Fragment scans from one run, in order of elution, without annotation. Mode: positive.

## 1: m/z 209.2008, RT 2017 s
[100.093 88 | 139.034 471 | 148.919 999 | 153.057 44 | 166.964 616 | 167.964 47 | 182.125 413 | 190.925 903]

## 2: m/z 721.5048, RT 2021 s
[209.034 156 | 297.261 176 | 344.919 152 | 351.045 203 | 397.184 999 | 414.220 160 | 443.241 245 | 444.890 193 | 465.257 337 | 496.988 221 | 554.211 156 | 580.398 256 | 593.351 378 | 594.375 331 | 597.548 390 | 603.033 194 | 615.181 336 | 635.810 691 | 636.696 790 | 647.689 213 | 661.356 569 | 663.595 458 | 673.330 321 | 677.986 230 | 679.316 237 | 702.707 320 | 703.514 291 | 704.394 459]

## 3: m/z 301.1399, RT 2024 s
[170.930 165 | 192.858 165 | 227.015 150 | 241.251 464 | 245.028 758 | 255.222 999 | 257.250 496 | 273.240 322 | 283.182 821]

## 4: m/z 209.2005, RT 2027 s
[139.078 291 | 148.993 999 | 153.094 79 | 167.022 492 | 168.087 66 | 191.037 755]

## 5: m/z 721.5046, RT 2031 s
[207.938 177 | 351.254 167 | 352.315 298 | 397.367 825 | 440.399 388 | 443.368 216 | 494.535 167 | 549.603 137 | 580.513 140 | 590.580 226 | 595.456 434 | 597.425 171 | 598.561 283 | 606.150 305 | 607.653 166 | 623.825 142 | 636.270 505 | 637.028 387 | 639.281 177 | 651.272 155 | 661.614 531 | 662.860 415 | 665.774 178 | 677.566 267 | 686.632 166 | 703.560 999 | 704.742 296 | 711.206 143]

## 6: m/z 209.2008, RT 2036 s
[148.973 999 | 167.126 308 | 182.133 452 | 190.132 83 | 191.067 546]

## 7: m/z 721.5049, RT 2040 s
[266.182 270 | 301.932 128 | 307.262 130 | 324.304 129 | 351.094 126 | 352.210 136 | 353.215 189 | 383.173 129 | 397.242 772 | 527.437 157 | 595.380 522 | 597.476 141 | 603.905 214 | 605.141 285 | 636.415 955 | 637.291 216 | 639.190 240 | 658.436 299 | 660.866 197 | 661.628 386 | 663.060 999 | 664.150 262 | 684.578 189 | 685.962 258 | 686.595 232 | 702.716 479 | 703.548 321 | 704.337 313]

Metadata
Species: Homo sapiens
Instrument: LTQ Velos ETD
Sample: material: blood plasma; clinical group: undiagnosed disease network participant (proband or relative); method: LC-MS/MS lipidomics positive mode
Data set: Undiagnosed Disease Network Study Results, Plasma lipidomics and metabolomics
